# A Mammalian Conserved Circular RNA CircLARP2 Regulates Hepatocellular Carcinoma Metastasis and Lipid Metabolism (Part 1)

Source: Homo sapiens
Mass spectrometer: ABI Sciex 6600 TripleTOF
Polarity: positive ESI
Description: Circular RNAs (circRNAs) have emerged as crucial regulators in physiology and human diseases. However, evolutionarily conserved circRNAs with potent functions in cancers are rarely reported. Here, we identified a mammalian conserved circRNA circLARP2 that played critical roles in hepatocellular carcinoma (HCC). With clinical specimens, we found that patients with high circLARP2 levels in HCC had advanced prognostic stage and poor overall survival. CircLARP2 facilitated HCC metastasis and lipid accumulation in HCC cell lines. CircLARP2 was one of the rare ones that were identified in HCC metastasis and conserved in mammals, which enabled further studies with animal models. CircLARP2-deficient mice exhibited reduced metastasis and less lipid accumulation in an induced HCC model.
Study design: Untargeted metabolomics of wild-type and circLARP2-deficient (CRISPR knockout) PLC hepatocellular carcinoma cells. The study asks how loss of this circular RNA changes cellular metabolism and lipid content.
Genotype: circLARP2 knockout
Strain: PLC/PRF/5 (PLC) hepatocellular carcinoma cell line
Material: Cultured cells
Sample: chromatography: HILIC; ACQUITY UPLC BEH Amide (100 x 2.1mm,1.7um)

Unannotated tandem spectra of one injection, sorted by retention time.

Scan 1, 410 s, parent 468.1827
133.0779  18.03% / 274.1370  18.03% / 353.1136  18.03% / 353.1347  18.03% / 371.1273  36.06% / 371.1544  18.03% / 468.1794  100.00%

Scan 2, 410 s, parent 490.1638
490.1250  25.00% / 490.1593  75.00% / 490.1748  100.00% / 490.2526  25.00% / 490.2868  50.00%

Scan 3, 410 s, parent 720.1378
250.0804  19.09% / 250.1004  38.18% / 341.0401  19.09% / 341.0557  19.09% / 518.0056  19.09% / 671.0678  76.37% / 671.1078  57.28% / 688.0721  57.28% / 688.0979  100.00% / 688.1495  38.18%

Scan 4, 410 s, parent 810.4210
779.3889  5.69% / 807.8347  5.69% / 810.4249  100.00%

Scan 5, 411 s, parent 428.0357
70.0587  50.00% / 136.0542  100.00% / 136.0706  50.00% / 164.9300  50.00% / 266.9737  50.00% / 308.1628  50.00%

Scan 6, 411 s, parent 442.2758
71.0739  50.00% / 169.1342  50.00% / 202.0539  50.00% / 362.0546  50.00% / 425.2477  100.00%

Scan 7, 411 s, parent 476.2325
72.0749  50.00% / 115.0915  50.00% / 133.0842  100.00% / 143.0742  50.00% / 143.0910  50.00% / 197.1167  50.00% / 217.0702  50.00% / 320.9651  50.00%

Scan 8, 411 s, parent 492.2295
126.0454  100.00% / 129.1054  100.00% / 133.0566  100.00% / 184.0741  100.00% / 428.2144  100.00% / 428.2405  100.00%

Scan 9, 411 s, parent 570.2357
133.0826  100.00% / 283.1626  100.00% / 552.2991  100.00%

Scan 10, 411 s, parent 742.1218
137.0674  11.60% / 304.1281  11.60% / 363.0365  23.21% / 575.0344  11.60% / 693.1266  23.21% / 707.8879  11.60% / 710.0206  11.60% / 710.0506  34.52% / 710.1105  100.00% / 710.1479  11.60%

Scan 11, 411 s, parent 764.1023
732.0410  11.54% / 764.1125  100.00%

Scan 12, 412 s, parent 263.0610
60.0394  50.00% / 72.0785  50.00% / 84.0817  50.00% / 116.9867  50.00% / 134.0164  100.00% / 134.0278  50.00% / 161.0889  50.00% / 174.0211  100.00% / 174.9975  50.00% / 204.0965  100.00%

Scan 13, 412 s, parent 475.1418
230.1176  100.00% / 257.0412  100.00% / 257.0524  100.00% / 445.1840  100.00%

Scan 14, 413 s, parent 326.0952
84.0444  25.00% / 124.0279  25.00% / 152.0243  50.00% / 152.0347  25.00% / 152.0676  25.00% / 193.0521  75.00% / 193.0638  50.00% / 194.0413  50.00% / 211.0629  100.00% / 211.0771  100.00%

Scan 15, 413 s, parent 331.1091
98.9857  100.00% / 128.0284  100.00% / 226.0620  100.00% / 286.0976  100.00%

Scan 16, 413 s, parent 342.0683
70.0658  100.00% / 85.0289  100.00% / 180.9040  100.00% / 181.0987  100.00% / 210.1105  100.00%

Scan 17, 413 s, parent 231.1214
70.0305  39.99% / 70.0646  100.00% / 110.0201  39.99% / 110.0746  20.00% / 116.0675  60.01% / 125.0661  39.99% / 196.0549  20.00%

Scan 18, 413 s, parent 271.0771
116.0024  100.00% / 169.0649  100.00% / 254.0424  100.00%

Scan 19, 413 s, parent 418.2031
72.0821  25.00% / 112.0828  25.00% / 128.9650  25.00% / 158.0924  25.00% / 175.1147  100.00% / 175.1240  50.00% / 197.1109  50.00% / 257.0435  50.00% / 263.0667  50.00% / 418.2010  100.00%

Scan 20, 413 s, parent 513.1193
330.0464  100.00% / 385.1279  50.00% / 469.0826  50.00%

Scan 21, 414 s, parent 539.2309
70.0623  14.64% / 126.0565  14.64% / 370.0504  14.64% / 424.1504  14.64% / 539.2242  100.00%

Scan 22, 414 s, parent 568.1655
200.0396  50.00% / 404.0973  50.00% / 524.1093  50.00% / 524.1447  100.00%

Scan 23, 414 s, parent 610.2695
70.0658  16.56% / 86.0909  8.28% / 104.0513  24.85% / 126.0486  16.56% / 355.0542  16.56% / 355.0727  16.56% / 534.3082  16.56% / 566.6246  16.56% / 566.6447  16.56% / 610.2699  100.00%

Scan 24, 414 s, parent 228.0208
84.0624  10.32% / 93.0462  10.32% / 95.0550  10.32% / 96.0563  20.64% / 96.0632  10.32% / 110.0730  79.35% / 111.0779  100.00% / 122.0731  20.64% / 123.0781  20.64% / 157.0745  20.64%

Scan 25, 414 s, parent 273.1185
46.0660  100.00% / 134.0472  100.00% / 134.0570  100.00% / 152.0676  100.00% / 157.1326  100.00%

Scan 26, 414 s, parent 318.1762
60.0557  100.00% / 98.9829  50.00% / 112.0456  50.00% / 130.0844  100.00% / 172.1004  50.00% / 189.1340  50.00% / 238.1221  50.00% / 273.1649  50.00% / 318.1767  50.00%

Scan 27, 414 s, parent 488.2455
115.0824  50.00% / 227.1111  100.00% / 345.1783  50.00% / 373.1708  50.00% / 389.2199  50.00% / 391.1768  50.00% / 391.2018  100.00%

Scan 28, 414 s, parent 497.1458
453.0786  100.00% / 453.1055  100.00% / 479.1426  100.00%

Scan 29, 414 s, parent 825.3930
517.2631  100.00%

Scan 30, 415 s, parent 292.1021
130.0460  100.00% / 134.0570  100.00%

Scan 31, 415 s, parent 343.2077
70.0646  100.00% / 84.0753  33.33% / 129.1086  33.33% / 147.1059  33.33% / 150.1020  66.65% / 187.1141  66.65% / 226.1655  33.33% / 240.2280  33.33% / 244.1600  33.33% / 326.1848  66.65%

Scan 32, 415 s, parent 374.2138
46.0651  33.33% / 88.0854  66.67% / 110.0657  66.67% / 115.0839  66.67% / 175.1202  66.67% / 195.0977  66.67% / 270.1009  66.67% / 312.1223  66.67% / 317.1899  66.67% / 357.1860  100.00%

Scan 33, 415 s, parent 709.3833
355.0751  4.14% / 679.3666  4.14% / 709.3730  100.00%

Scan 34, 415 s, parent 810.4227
807.8336  4.57% / 807.8695  4.57% / 810.4277  100.00%

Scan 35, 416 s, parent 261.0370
70.0658  20.00% / 98.9815  100.00% / 122.9816  39.99% / 140.9976  60.01% / 141.0043  20.00% / 215.1327  39.99% / 215.1512  39.99%

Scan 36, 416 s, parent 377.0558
152.0330  46.29% / 167.0410  46.01% / 199.0114  31.67% / 199.0312  12.67% / 201.0346  77.38% / 233.0087  93.21% / 256.9962  38.31% / 274.0320  42.83% / 320.0345  100.00% / 360.0282  25.34%

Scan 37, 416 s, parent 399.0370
74.0604  9.27% / 97.0284  36.06% / 102.0513  25.32% / 136.0609  42.97% / 189.0181  9.27% / 220.9905  9.27% / 250.0935  100.00% / 254.9705  12.36% / 298.0933  12.36% / 399.0398  48.19%

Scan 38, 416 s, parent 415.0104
123.0502  21.18% / 143.0238  14.12% / 212.0583  14.12% / 213.2078  14.12% / 243.0941  28.23% / 269.0950  14.12% / 295.0996  100.00% / 358.1270  14.12% / 398.1196  21.18% / 415.0058  28.23%

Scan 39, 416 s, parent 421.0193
147.1145  33.34% / 159.1029  33.34% / 189.0239  66.69% / 220.9947  66.69% / 223.0257  33.34% / 244.9886  33.34% / 254.9795  33.34% / 276.9498  33.34% / 276.9803  100.00%

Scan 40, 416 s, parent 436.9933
200.0376  33.32% / 200.0575  33.32% / 217.0269  66.64% / 217.0745  33.32% / 234.1168  100.00% / 300.0471  33.32% / 300.0666  66.64% / 317.0699  100.00% / 317.1025  66.64% / 330.0617  33.32%

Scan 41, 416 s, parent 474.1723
327.1146  100.00% / 456.1709  20.00%

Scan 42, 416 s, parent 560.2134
206.0525  100.00% / 348.0720  33.32% / 405.0017  33.32% / 441.1580  66.64% / 487.1271  33.32% / 525.1714  33.32%

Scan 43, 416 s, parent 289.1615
70.0705  100.00% / 84.0779  33.33% / 88.0300  33.33% / 97.0547  66.65% / 112.0888  33.33% / 115.0915  33.33% / 157.0710  66.65% / 158.0853  33.33% / 175.1259  66.65% / 196.0627  66.65%

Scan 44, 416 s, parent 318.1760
60.0503  33.33% / 124.9278  33.33% / 130.0893  100.00% / 139.0852  33.33% / 172.1133  66.65% / 189.1225  66.65% / 189.1379  66.65% / 198.9697  100.00% / 198.9816  66.65% / 242.1048  66.65%

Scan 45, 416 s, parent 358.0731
114.0372  50.00% / 131.0479  100.00% / 175.1221  100.00% / 177.0259  50.00% / 177.0353  50.00% / 179.0283  100.00% / 184.0818  50.00% / 192.0693  50.00% / 209.1137  50.00% / 341.0865  50.00%

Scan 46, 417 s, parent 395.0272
70.0611  100.00% / 395.0330  100.00%

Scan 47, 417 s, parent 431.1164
70.0658  100.00% / 129.0592  100.00% / 130.1117  100.00% / 252.9393  100.00%

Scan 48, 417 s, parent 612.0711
112.0486  100.00% / 289.0167  4.99% / 289.0334  9.97% / 306.0574  4.99% / 307.0219  4.99% / 307.0416  4.99% / 344.9278  4.99% / 357.0507  4.99% / 386.9860  4.99% / 529.8868  92.82%

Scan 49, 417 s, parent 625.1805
70.0646  26.34% / 112.0471  13.17% / 156.0758  13.17% / 524.8848  13.17% / 524.9073  13.17% / 529.8803  13.17% / 582.2989  13.17% / 607.1876  13.17% / 625.1862  100.00%

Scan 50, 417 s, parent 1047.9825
1047.4510  20.09% / 1047.5283  20.09% / 1047.6830  20.09% / 1047.9241  100.00% / 1047.9559  100.00% / 1048.0424  59.81% / 1048.1016  20.09% / 1048.1652  20.09% / 1048.1880  20.09% / 1048.4427  60.30%

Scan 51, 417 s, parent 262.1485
46.0632  33.33% / 60.0437  66.65% / 70.0646  66.65% / 85.0354  33.33% / 86.0947  33.33% / 116.0674  33.33% / 116.0796  66.65% / 158.0941  100.00% / 175.1110  66.65% / 216.1438  66.65%

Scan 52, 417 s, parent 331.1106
98.9815  33.33% / 126.0486  33.33% / 126.0581  66.65% / 128.0347  66.65% / 138.0497  33.33% / 144.0626  33.33% / 226.0620  100.00% / 244.0854  33.33% / 257.0975  33.33% / 269.0904  33.33%

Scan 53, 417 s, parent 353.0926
104.9937  100.00% / 150.0160  100.00% / 188.0302  100.00%

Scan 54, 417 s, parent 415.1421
119.0813  18.46% / 123.0533  74.32% / 143.0356  18.46% / 195.0409  18.46% / 212.0664  36.93% / 225.0869  18.46% / 243.0788  18.46% / 243.1007  27.69% / 295.0996  100.00% / 397.1388  27.69%

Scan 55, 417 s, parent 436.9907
126.0565  100.00% / 136.0723  33.32% / 199.9919  33.32% / 300.0519  66.64% / 317.0749  66.64% / 436.9885  66.64%

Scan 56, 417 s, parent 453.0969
97.0242  20.00% / 136.0444  20.00% / 136.0576  60.01% / 137.0658  20.00% / 215.9538  20.00% / 333.0425  20.00% / 333.0630  39.99% / 435.1867  20.00% / 453.0997  100.00%

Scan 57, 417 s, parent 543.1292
327.1907  100.00%

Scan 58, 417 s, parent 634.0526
134.0343  10.74% / 226.0726  10.74% / 226.0916  10.74% / 280.0947  21.48% / 328.0199  10.74% / 328.0377  10.74% / 329.0336  10.74% / 390.9713  21.48% / 523.0096  100.00% / 523.0513  42.70%

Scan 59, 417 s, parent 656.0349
70.0622  33.32% / 226.0831  66.64% / 349.9937  66.64% / 350.0121  66.64% / 350.9960  33.32% / 544.9890  100.00% / 545.0120  66.64% / 545.0284  33.32% / 647.3604  33.32%

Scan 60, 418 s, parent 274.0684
56.0509  62.89% / 70.0670  5.28% / 84.0508  26.42% / 85.0237  15.84% / 98.9843  27.54% / 98.9969  5.28% / 102.0542  100.00% / 106.0402  5.28% / 120.0570  5.28% / 142.9986  5.28%

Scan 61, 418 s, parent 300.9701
70.0646  100.00% / 124.9341  100.00%

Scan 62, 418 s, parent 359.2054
86.0921  50.00% / 116.0705  50.00% / 128.9475  100.00% / 158.0747  50.00% / 184.0742  100.00% / 185.0975  50.00% / 185.1568  50.00% / 255.1455  50.00% / 359.2021  100.00%

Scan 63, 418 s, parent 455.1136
102.0542  50.00% / 216.0632  50.00% / 243.0722  100.00% / 375.0981  50.00%

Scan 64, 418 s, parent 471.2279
70.0646  10.61% / 137.0593  10.61% / 197.1089  21.22% / 215.1038  10.61% / 229.1317  10.61% / 351.1145  10.61% / 351.1435  10.61% / 384.1633  21.22% / 414.1904  10.61% / 471.2306  100.00%

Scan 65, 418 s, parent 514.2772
90.0535  100.00% / 211.1344  100.00% / 499.2226  100.00%

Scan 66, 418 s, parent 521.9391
126.0565  50.00% / 129.0975  100.00% / 129.1055  100.00% / 163.0604  50.00%

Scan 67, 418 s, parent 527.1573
72.0809  2.32% / 129.1007  2.32% / 203.0379  4.64% / 213.1217  4.64% / 213.1340  2.32% / 347.0896  2.32% / 347.1105  2.32% / 525.5000  2.32% / 527.1603  100.00%

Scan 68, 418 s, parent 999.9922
937.4970  100.00% / 985.9567  100.00% / 990.9268  100.00%

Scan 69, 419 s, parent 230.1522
69.0322  33.33% / 70.0646  100.00% / 70.0705  33.33% / 71.0680  66.65% / 84.0766  66.65% / 188.0997  33.33% / 188.1152  33.33%

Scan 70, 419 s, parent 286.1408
70.0623  66.65% / 70.0693  33.33% / 72.0761  66.65% / 114.0567  33.33% / 137.0922  66.65% / 189.0859  100.00% / 215.0957  66.65% / 215.1101  66.65% / 261.1376  33.33%

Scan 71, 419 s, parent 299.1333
84.0419  33.33% / 85.0756  33.33% / 124.0859  100.00% / 170.0879  33.33% / 194.1060  33.33%

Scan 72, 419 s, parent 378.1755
110.0687  25.00% / 134.0978  50.00% / 140.0698  25.00% / 140.0815  25.00% / 152.0660  25.00% / 188.0843  50.00% / 188.0959  100.00% / 223.0992  75.00% / 223.1181  50.00% / 294.0820  50.00%

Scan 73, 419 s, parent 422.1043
70.0623  33.33% / 97.0243  100.00% / 200.0377  33.33%

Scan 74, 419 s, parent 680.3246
421.0308  100.00%

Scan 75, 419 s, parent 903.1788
574.0717  33.32% / 574.1087  66.64% / 574.1289  100.00% / 768.0806  33.32% / 768.1234  33.32% / 835.4614  33.32%

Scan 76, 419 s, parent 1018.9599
902.9788  5.37% / 903.4391  5.37% / 1018.9599  100.00%

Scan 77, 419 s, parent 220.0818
84.0444  100.00% / 84.0509  50.00% / 85.0406  50.00% / 85.0549  50.00% / 97.0326  50.00% / 205.1600  50.00%

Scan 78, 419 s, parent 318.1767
70.0611  100.00% / 113.0564  33.33% / 122.0531  33.33% / 124.9420  66.65% / 130.0878  66.65% / 154.0618  33.33% / 155.0786  33.33% / 172.0987  66.65% / 189.1400  66.65% / 198.9718  66.65%

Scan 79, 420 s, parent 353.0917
103.9997  100.00% / 104.9909  100.00% / 126.0502  100.00% / 146.0122  100.00% / 150.0178  100.00% / 188.0207  100.00%

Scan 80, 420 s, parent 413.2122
110.0732  100.00% / 249.0902  66.65% / 267.1095  100.00% / 284.1687  33.33% / 285.1218  66.65% / 301.1582  33.33% / 377.2050  33.33% / 395.1952  33.33% / 413.2131  33.33%

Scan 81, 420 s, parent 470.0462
136.0593  100.00% / 271.0373  50.00% / 315.0466  50.00%

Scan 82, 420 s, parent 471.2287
136.0691  100.00% / 322.1245  50.00% / 326.1471  50.00% / 351.1226  50.00% / 384.1525  100.00% / 414.1963  50.00%

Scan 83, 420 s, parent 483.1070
200.0337  50.00% / 355.1046  50.00% / 363.0663  50.00% / 424.0840  100.00% / 424.0956  50.00% / 453.0790  50.00%

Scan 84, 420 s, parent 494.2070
70.0623  100.00% / 120.0771  100.00% / 126.0534  100.00% / 186.0816  100.00% / 204.0745  100.00% / 204.0906  100.00% / 256.0803  100.00% / 273.1002  100.00% / 273.1141  100.00% / 273.1304  100.00%

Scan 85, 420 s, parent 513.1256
177.0372  33.33% / 206.0446  66.65% / 206.0627  33.33% / 211.0201  33.33% / 231.0417  33.33% / 240.0322  33.33% / 288.0573  33.33% / 378.0761  33.33% / 384.0671  33.33% / 513.1268  100.00%

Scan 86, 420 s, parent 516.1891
206.0607  6.52% / 396.1484  13.05% / 396.1568  6.52% / 396.1763  6.52% / 415.1463  13.05% / 415.1635  13.05% / 454.1565  6.52% / 516.1936  100.00%

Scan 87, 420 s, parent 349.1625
40.9634  50.00% / 60.0426  100.00% / 70.0645  50.00% / 72.0760  50.00% / 84.0791  100.00% / 84.0830  50.00% / 96.0494  100.00% / 115.0899  50.00% / 126.0532  50.00% / 129.1309  50.00%

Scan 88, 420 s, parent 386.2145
70.0610  33.33% / 70.0681  66.65% / 88.0167  66.65% / 134.0211  33.33% / 136.0640  66.65% / 175.1127  100.00% / 175.1201  100.00% / 255.1497  66.65% / 335.1330  66.65% / 369.1774  66.65%

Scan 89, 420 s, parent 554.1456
390.0796  50.00% / 510.1033  75.00% / 510.1287  100.00% / 554.1464  75.00%

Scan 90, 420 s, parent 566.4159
70.0669  100.00%

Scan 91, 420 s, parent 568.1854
550.1741  0.53% / 568.1805  100.00%

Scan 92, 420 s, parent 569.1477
551.1601  100.00% / 567.4237  75.00%

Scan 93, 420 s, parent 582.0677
97.0297  50.00% / 227.0538  25.00% / 263.1553  25.00% / 292.9693  25.00% / 307.0167  25.00% / 370.0554  25.00% / 404.9786  25.00% / 405.0324  25.00% / 569.1690  100.00% / 569.2327  25.00%

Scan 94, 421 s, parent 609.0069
70.0669  25.00% / 368.9992  25.00% / 448.9511  25.00% / 448.9928  100.00% / 584.1547  75.03% / 584.1954  25.00% / 591.2097  25.00%

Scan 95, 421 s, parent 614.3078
89.0507  50.00% / 213.1214  50.00% / 318.0588  50.00% / 411.1897  50.00% / 411.2068  100.00% / 411.2267  50.00% / 411.2410  100.00% / 415.2574  50.00% / 614.3167  100.00%

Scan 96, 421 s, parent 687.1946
70.0657  100.00% / 206.0543  50.00% / 432.0845  50.00% / 435.7259  50.00% / 451.0467  50.00% / 539.7720  50.00% / 540.2814  50.00% / 643.2725  50.00% / 643.2975  50.00% / 643.3188  50.00%

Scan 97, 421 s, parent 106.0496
42.0315  100.00% / 42.0388  100.00%

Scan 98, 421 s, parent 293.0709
120.0030  100.00% / 164.0216  100.00% / 174.0080  100.00% / 204.0281  100.00% / 213.0332  100.00%

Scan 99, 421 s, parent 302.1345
70.0587  25.00% / 86.0569  100.00% / 86.0660  75.00% / 132.0680  25.00% / 143.0775  75.00% / 245.1137  25.00%

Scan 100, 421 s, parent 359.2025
60.0546  33.33% / 70.0681  66.67% / 115.0839  33.33% / 116.0567  33.33% / 116.0719  66.67% / 157.0991  66.67% / 175.1257  100.00% / 184.0664  33.33% / 185.0667  33.33% / 359.2071  66.67%

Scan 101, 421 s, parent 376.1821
112.0812  50.00% / 157.0339  50.00% / 174.0766  50.00% / 175.1164  100.00% / 202.0677  50.00% / 214.0086  50.00%

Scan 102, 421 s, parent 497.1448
70.0598  100.00% / 120.0646  100.00% / 197.1304  100.00% / 249.0987  100.00% / 283.1790  100.00% / 335.0995  100.00% / 495.5741  100.00%

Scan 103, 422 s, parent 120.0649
43.0240  25.00% / 56.0509  100.00% / 57.0325  75.00% / 57.0421  25.00% / 58.0687  50.00% / 59.0699  25.00% / 65.0380  25.00% / 74.0628  75.00% / 102.0953  75.00%

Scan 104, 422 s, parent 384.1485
70.0634  25.00% / 84.0817  25.00% / 126.0470  50.00% / 138.0497  100.00% / 168.0596  50.00% / 168.0742  25.00% / 186.0661  25.00% / 204.0784  25.00% / 204.0925  50.00% / 234.0931  50.00%

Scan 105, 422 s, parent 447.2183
102.0598  22.74% / 116.0674  15.16% / 175.1277  30.32% / 226.1254  15.16% / 269.1250  15.16% / 276.1599  15.16% / 287.1397  22.74% / 403.1909  22.74% / 429.2213  15.16% / 447.2203  100.00%

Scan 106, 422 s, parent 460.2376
119.0797  25.00% / 129.1023  100.00% / 198.1223  25.00% / 201.0844  25.00% / 216.1252  50.00% / 218.1378  25.00% / 309.1480  50.00% / 327.1679  50.00% / 363.1813  25.00% / 447.2322  25.00%

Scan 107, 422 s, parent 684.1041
97.0298  12.32% / 152.0486  100.00% / 227.0307  36.94% / 227.0709  49.27% / 321.0382  24.63% / 339.0600  61.57% / 429.0932  36.94% / 429.1106  24.63% / 533.0421  24.63% / 533.0842  24.63%

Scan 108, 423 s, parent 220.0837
69.0345  100.00% / 84.0495  100.00% / 88.0379  100.00%

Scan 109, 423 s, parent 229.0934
70.0693  100.00% / 84.0405  20.00% / 102.0513  20.00% / 111.0690  39.99% / 120.0524  20.00% / 123.0704  60.01% / 137.0823  79.98% / 137.0921  39.99% / 165.0726  39.99% / 165.0853  39.99%

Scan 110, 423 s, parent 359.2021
70.0658  50.00% / 86.0648  50.00% / 86.0960  25.00% / 116.0553  25.00% / 116.0689  25.00% / 175.1165  75.00% / 175.1296  50.00% / 185.0879  50.00% / 324.1527  50.00% / 359.2047  100.00%

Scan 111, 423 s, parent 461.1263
70.0681  50.00% / 129.0991  100.00% / 129.1071  50.00% / 217.1324  50.00% / 258.1169  100.00% / 444.1350  50.00%

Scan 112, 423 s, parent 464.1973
70.0693  25.00% / 126.0580  100.00% / 185.0516  25.00% / 226.0895  25.00% / 227.0646  50.00% / 243.1007  25.00% / 244.0788  25.00% / 244.0964  75.00% / 261.1283  100.00% / 446.1511  25.00%

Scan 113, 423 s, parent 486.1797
104.0527  18.82% / 266.0677  37.65% / 266.0791  56.50% / 331.1015  37.65% / 349.1240  37.65% / 358.1003  37.65% / 366.1384  100.00% / 468.1881  37.65% / 469.1433  37.65% / 469.1737  75.29%

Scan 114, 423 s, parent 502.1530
70.0634  12.10% / 282.0547  24.21% / 382.1113  24.21% / 485.1410  12.10% / 485.2679  12.10% / 502.1530  100.00%

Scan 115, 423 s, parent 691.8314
127.0872  50.00% / 150.0555  100.00% / 242.1529  50.00% / 270.1495  50.00% / 349.1897  50.00% / 510.2053  50.00% / 520.2590  50.00% / 528.2189  100.00% / 536.9749  50.00% / 540.9941  100.00%

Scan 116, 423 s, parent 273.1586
83.0566  50.00% / 116.0750  100.00% / 169.0100  50.00%

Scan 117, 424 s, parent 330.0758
84.0534  50.00% / 131.0447  50.00% / 198.0906  100.00% / 330.0718  50.00%

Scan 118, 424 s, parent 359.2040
60.0557  20.00% / 70.0681  60.01% / 86.0556  20.00% / 86.0934  20.00% / 88.0775  20.00% / 104.0555  20.00% / 112.0947  39.99% / 175.1221  100.00% / 255.1500  39.99% / 359.2020  79.98%
